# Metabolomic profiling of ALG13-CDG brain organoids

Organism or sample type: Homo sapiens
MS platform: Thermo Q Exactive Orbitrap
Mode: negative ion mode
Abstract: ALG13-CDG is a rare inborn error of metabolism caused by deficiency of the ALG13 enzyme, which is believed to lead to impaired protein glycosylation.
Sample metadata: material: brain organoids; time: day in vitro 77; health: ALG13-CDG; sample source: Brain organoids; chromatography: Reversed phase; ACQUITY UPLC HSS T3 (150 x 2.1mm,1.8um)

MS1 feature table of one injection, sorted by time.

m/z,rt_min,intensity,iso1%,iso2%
481.983,1.30,2.9e6,12,2
415.953,1.30,1.1e6,10,9
154.062,1.31,4.7e6,-,-
399.980,1.31,2.5e6,9,-
398.982,1.31,1.1e6,-,-
142.975,1.32,6.7e5,-,-
317.976,1.33,5.1e6,7,-
207.968,1.33,9.6e5,-,-
333.950,1.33,6.7e5,-,-
208.950,1.33,6.1e5,-,-
235.974,1.34,1.4e7,1,2
316.978,1.34,2.3e6,8,41
303.961,1.34,5.6e5,-,-
234.976,1.35,9.6e6,7,39
158.939,1.35,3.0e6,-,-
115.921,1.35,2.9e6,-,-
232.975,1.35,2.1e6,8,4
291.988,1.35,9.7e5,8,-
249.978,1.37,2.5e6,7,-
238.969,1.37,5.5e5,-,-
119.035,1.38,4.4e6,-,-
115.921,1.38,4.1e6,-,-
266.062,1.38,2.0e6,10,-
130.944,1.38,1.4e6,-,-
155.002,1.38,1.2e6,-,-
132.924,1.38,5.8e5,-,-
360.020,1.38,5.7e5,-,-
184.059,1.39,1.6e7,7,1
279.015,1.39,5.0e6,8,-
200.033,1.39,2.3e6,6,8
278.018,1.39,2.3e6,6,39
170.044,1.39,1.7e6,-,-
94.030,1.39,1.3e6,-,-
361.018,1.39,9.7e5,14,-
158.119,1.39,8.8e5,10,-
100.934,1.39,7.2e5,-,-
227.101,1.40,5.6e6,8,-
322.057,1.40,2.7e6,11,-
201.981,1.40,1.4e6,-,-
321.060,1.40,1.3e6,10,40
309.104,1.40,1.1e6,11,-
365.100,1.40,9.9e5,12,-
404.061,1.40,7.6e5,10,-
243.075,1.40,6.0e5,-,-
403.063,1.40,5.6e5,-,-
84.046,1.41,5.8e5,-,-
145.062,1.43,6.1e6,-,-
96.970,1.43,8.5e5,-,-
282.119,1.44,4.9e6,11,-
104.035,1.44,3.2e6,-,-
74.025,1.44,3.1e6,-,-
199.070,1.44,7.0e5,-,-
156.028,1.45,3.3e6,4,-
220.119,1.45,2.8e6,9,-
127.051,1.45,2.7e6,-,-
250.984,1.45,1.4e6,6,-
146.082,1.45,9.3e5,-,-
249.987,1.45,7.1e5,-,-
134.047,1.45,6.4e5,-,-
212.075,1.46,1.4e7,-,-
88.040,1.46,9.1e6,-,-
227.065,1.46,3.3e6,-,-
186.038,1.46,1.3e6,-,-
171.039,1.46,1.2e6,-,-
201.049,1.46,1.1e6,-,-
265.995,1.46,8.4e5,-,-
235.130,1.46,7.6e5,-,-
185.054,1.46,6.9e5,-,-
255.072,1.46,5.4e5,-,-
254.088,1.47,1.6e7,8,6
116.929,1.47,9.0e6,-,-
128.035,1.47,6.0e6,-,-
118.051,1.47,5.5e6,-,-
242.076,1.47,2.5e6,-,-
306.167,1.47,1.3e6,13,-
243.039,1.47,8.5e5,-,-
231.060,1.47,6.9e5,-,-
74.025,1.48,9.5e6,3,-
272.086,1.48,3.8e6,9,-
331.127,1.48,2.0e6,13,-
207.045,1.48,1.9e6,-,-
288.060,1.48,7.6e5,-,-
271.067,1.48,6.7e5,-,-
131.046,1.49,5.5e6,6,-
239.017,1.49,4.6e6,6,10
221.060,1.49,3.4e6,-,-
361.137,1.49,3.2e6,12,-
334.125,1.49,1.2e6,15,-
266.088,1.49,9.4e5,-,-
453.091,1.49,6.4e5,-,-
250.104,1.49,5.9e5,-,-
316.116,1.50,9.9e6,13,1
291.131,1.50,7.0e6,9,-
242.080,1.50,2.8e6,9,-
286.114,1.50,2.6e6,11,-
311.109,1.50,2.3e6,9,-
471.152,1.50,1.8e6,16,-
71.014,1.50,1.7e6,-,-
125.036,1.50,1.4e6,-,-
382.099,1.50,1.3e6,16,-
